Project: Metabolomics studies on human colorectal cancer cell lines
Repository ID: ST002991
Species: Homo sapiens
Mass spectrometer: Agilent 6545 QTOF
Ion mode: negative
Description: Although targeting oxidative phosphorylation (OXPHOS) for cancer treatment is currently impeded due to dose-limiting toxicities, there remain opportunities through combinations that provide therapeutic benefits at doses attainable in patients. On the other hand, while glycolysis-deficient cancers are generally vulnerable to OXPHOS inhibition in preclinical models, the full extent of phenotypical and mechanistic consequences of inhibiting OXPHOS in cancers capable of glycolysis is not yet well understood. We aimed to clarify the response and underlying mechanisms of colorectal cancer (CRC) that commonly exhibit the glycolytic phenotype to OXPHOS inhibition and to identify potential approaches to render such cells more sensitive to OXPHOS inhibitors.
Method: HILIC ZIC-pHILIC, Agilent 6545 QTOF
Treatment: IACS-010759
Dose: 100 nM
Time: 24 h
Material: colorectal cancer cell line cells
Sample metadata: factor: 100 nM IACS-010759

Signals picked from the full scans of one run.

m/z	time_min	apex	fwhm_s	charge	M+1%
287.148	4.47	5.0e3	21	-	-
155.086	4.48	2.6e3	13	-	-
94.005	4.48	2.3e3	15	-	-
381.175	4.50	2.8e3	11	-	-
155.071	4.51	5.5e3	11	-	-
381.199	4.51	2.2e3	9	-	-
189.112	4.52	8.0e3	7	-	-
273.132	4.52	4.8e3	11	-	-
189.130	4.52	4.5e3	7	-	-
473.306	4.52	4.3e3	7	-	-
494.993	4.52	3.9e3	6	-	-
99.045	4.52	3.1e3	55	-	-
791.544	4.52	2.7e3	18	-	-
197.082	4.52	2.5e3	24	-	-
351.170	4.52	2.2e3	5	-	-
129.070	4.54	7.8e3	7	-	-
526.347	4.54	4.4e3	4	-	-
285.132	4.54	3.9e3	20	-	-
175.097	4.54	3.6e3	18	-	-
199.061	4.54	3.5e3	10	-	-
843.554	4.54	3.3e3	6	-	-
115.076	4.54	3.1e3	6	-	-
183.102	4.54	2.8e3	18	-	-
187.097	4.54	2.7e3	18	-	-
309.133	4.54	2.5e3	4	-	-
526.374	4.54	2.5e3	3	-	-
274.166	4.54	2.4e3	9	-	-
257.102	4.54	2.4e3	20	-	-
416.111	4.54	2.2e3	52	-	-
307.157	4.54	2.2e3	5	-	-
289.148	4.55	1.0e4	3	-	-
257.138	4.55	9.5e3	5	-	-
243.123	4.55	7.0e3	11	-	-
257.174	4.55	6.7e3	5	-	-
197.171	4.55	6.5e3	5	-	-
325.203	4.55	4.7e3	12	-	-
213.077	4.55	4.4e3	7	-	-
201.076	4.55	4.0e3	7	-	-
347.170	4.55	3.6e3	23	-	-
185.081	4.55	3.4e3	23	-	-
603.984	4.55	3.2e3	4	-	-
229.107	4.55	3.0e3	30	-	-
256.157	4.55	2.8e3	13	-	-
258.137	4.55	2.4e3	15	-	-
197.117	4.55	2.3e3	5	-	-
245.159	4.55	2.2e3	5	-	-
112.986	4.55	2.2e3	16	-	-
230.139	4.56	6.8e3	3	-	-
301.165	4.56	5.4e3	5	-	-
239.092	4.56	4.8e3	9	-	-
333.157	4.56	4.7e3	4	-	-
217.107	4.56	4.5e3	7	-	-
512.333	4.56	4.4e3	3	-	-
215.092	4.56	4.3e3	12	-	-
199.097	4.56	4.3e3	39	-	-
345.154	4.56	4.3e3	5	-	-
227.092	4.56	4.0e3	22	-	-
259.118	4.56	3.8e3	7	-	-
230.159	4.56	3.6e3	3	-	-
344.205	4.56	3.4e3	5	-	-
99.009	4.56	3.2e3	5	-	-
203.092	4.56	3.2e3	9	-	-
271.152	4.56	3.2e3	19	-	-
275.148	4.56	3.0e3	8	-	-
245.103	4.56	3.0e3	7	-	-
231.122	4.56	3.0e3	20	-	-
157.087	4.56	3.0e3	7	-	-
345.188	4.56	2.9e3	5	-	-
169.087	4.56	2.8e3	5	-	-
402.212	4.56	2.8e3	3	-	-
173.135	4.56	2.8e3	5	-	-
261.133	4.56	2.7e3	5	-	-
331.140	4.56	2.7e3	3	-	-
299.149	4.56	2.7e3	9	-	-
330.190	4.56	2.6e3	5	-	-
229.070	4.56	2.6e3	3	-	-
201.131	4.56	2.6e3	7	-	-
327.179	4.56	2.4e3	3	-	-
371.169	4.56	2.4e3	3	-	-
356.205	4.56	2.3e3	3	-	-
269.162	4.56	2.2e3	7	-	-
313.187	4.56	2.2e3	5	-	-
286.130	4.56	2.1e3	3	-	-
227.128	4.57	1.1e4	5	-	-
200.129	4.57	9.1e3	4	-	-
694.341	4.57	7.3e3	4	1	38
227.147	4.57	5.2e3	5	-	-
273.167	4.57	5.1e3	3	-	-
200.146	4.57	4.7e3	3	-	-
348.179	4.57	3.7e3	3	-	-
187.061	4.57	3.3e3	9	-	-
315.143	4.57	2.9e3	6	-	-
167.107	4.57	2.9e3	17	-	-
173.082	4.57	2.6e3	7	-	-
171.066	4.57	2.5e3	9	-	-
329.158	4.57	2.3e3	23	-	-
211.116	4.58	5.6e3	7	-	-
169.095	4.58	2.8e3	6	-	-
196.045	4.58	2.7e3	39	-	-
842.554	4.59	3.7e3	16	-	-
112.015	4.60	4.4e3	83	-	-
785.541	4.64	2.7e3	74	-	-
189.032	4.64	2.4e3	39	-	-
840.546	4.66	2.4e3	32	-	-
560.899	4.68	7.5e3	14	-	-
225.110	4.68	2.4e3	22	-	-
144.045	4.69	2.5e3	66	-	-
236.111	4.70	3.5e3	5	-	-
311.188	4.70	3.1e3	6	-	-
842.562	4.72	3.3e3	11	-	-
603.986	4.72	2.6e3	7	-	-
147.029	4.72	2.1e3	18	-	-
244.118	4.73	2.4e3	18	-	-
435.107	4.74	2.5e3	5	-	-
215.092	4.77	2.6e3	45	-	-
244.155	4.77	2.2e3	4	-	-
229.144	4.78	2.7e3	24	-	-
904.553	4.78	2.6e3	46	-	-
847.636	4.79	3.2e3	14	-	-
120.053	4.82	7.4e3	79	-	-
594.988	4.82	2.2e3	5	-	-
325.204	4.84	2.5e3	21	-	-
544.991	4.84	2.4e3	5	-	-
471.945	4.85	2.3e3	10	-	-
766.538	4.86	8.7e3	28	-	-
122.898	4.86	6.2e3	85	-	-
766.567	4.86	5.9e3	5	-	-
239.160	4.87	3.8e3	4	-	-
112.028	4.87	2.3e3	66	-	-
247.456	4.88	3.5e3	11	-	-
122.912	4.88	3.0e3	99	-	-
293.196	4.90	4.7e3	22	-	-
842.585	4.91	2.4e3	12	-	-
791.549	4.91	2.2e3	8	-	-
188.035	4.92	4.2e3	67	-	-
257.101	4.92	2.2e3	46	-	-
220.065	4.93	2.2e3	37	-	-
281.002	4.94	2.7e3	11	-	-
154.037	4.94	2.6e3	84	-	-
762.504	4.95	2.1e3	11	-	-
560.899	4.96	7.5e3	16	-	-
418.099	4.96	4.2e3	7	-	-
188.092	4.96	3.2e3	31	-	-
238.127	5.00	2.7e3	34	-	-
243.178	5.00	2.3e3	12	-	-
842.552	5.01	3.3e3	21	-	-
603.987	5.01	2.6e3	9	-	-
112.985	5.02	2.2e3	7	-	-
807.585	5.03	2.4e3	4	-	-
247.456	5.06	3.4e3	7	-	-
394.998	5.06	3.3e3	7	-	-
847.644	5.06	2.4e3	9	-	-
163.988	5.06	2.1e3	14	-	-
111.001	5.08	2.7e3	39	-	-
281.002	5.08	2.4e3	40	-	-
169.098	5.09	3.5e3	47	-	-
189.035	5.15	2.4e3	10	-	-
494.994	5.19	2.9e3	11	-	-
818.584	5.21	2.1e3	9	-	-
848.636	5.22	3.9e3	9	-	-
188.052	5.22	2.2e3	74	-	-
544.992	5.25	2.3e3	3	-	-
236.094	5.26	3.8e3	11	-	-
268.010	5.27	2.4e3	52	-	-
418.099	5.30	3.8e3	7	-	-
444.996	5.31	2.9e3	11	-	-
416.112	5.34	3.4e3	20	-	-
766.567	5.34	3.3e3	8	-	-
247.459	5.37	3.2e3	9	-	-
243.159	5.37	3.0e3	5	-	-
200.129	5.38	4.2e3	5	-	-
196.028	5.39	6.9e3	17	-	-
196.045	5.41	3.7e3	11	-	-
544.992	5.41	2.5e3	5	-	-
594.989	5.43	2.2e3	11	-	-
806.589	5.43	2.2e3	7	-	-
603.986	5.44	2.5e3	9	-	-
283.283	5.45	2.1e3	5	-	-
171.066	5.46	2.7e3	62	-	-
199.097	5.46	2.4e3	8	-	-
120.053	5.48	6.6e3	20	-	-
163.987	5.48	2.1e3	30	-	-
188.939	5.52	2.9e3	62	-	-
190.053	5.53	5.8e3	37	-	-
60.993	5.54	3.2e3	137	-	-
190.071	5.54	3.1e3	14	-	-
560.900	5.55	5.7e3	24	-	-
189.031	5.55	2.6e3	17	-	-
416.111	5.56	3.9e3	3	-	-
394.998	5.56	3.1e3	18	-	-
250.979	5.57	2.2e3	11	-	-
283.284	5.61	2.2e3	13	-	-
357.931	5.61	2.1e3	53	-	-
170.997	5.62	2.1e3	43	-	-
186.113	5.64	2.7e3	66	-	-
250.976	5.64	2.5e3	60	-	-
139.014	5.67	2.4e3	64	-	-
603.987	5.68	2.4e3	6	-	-
373.082	5.70	2.9e3	47	-	-
352.098	5.72	3.4e3	15	-	-
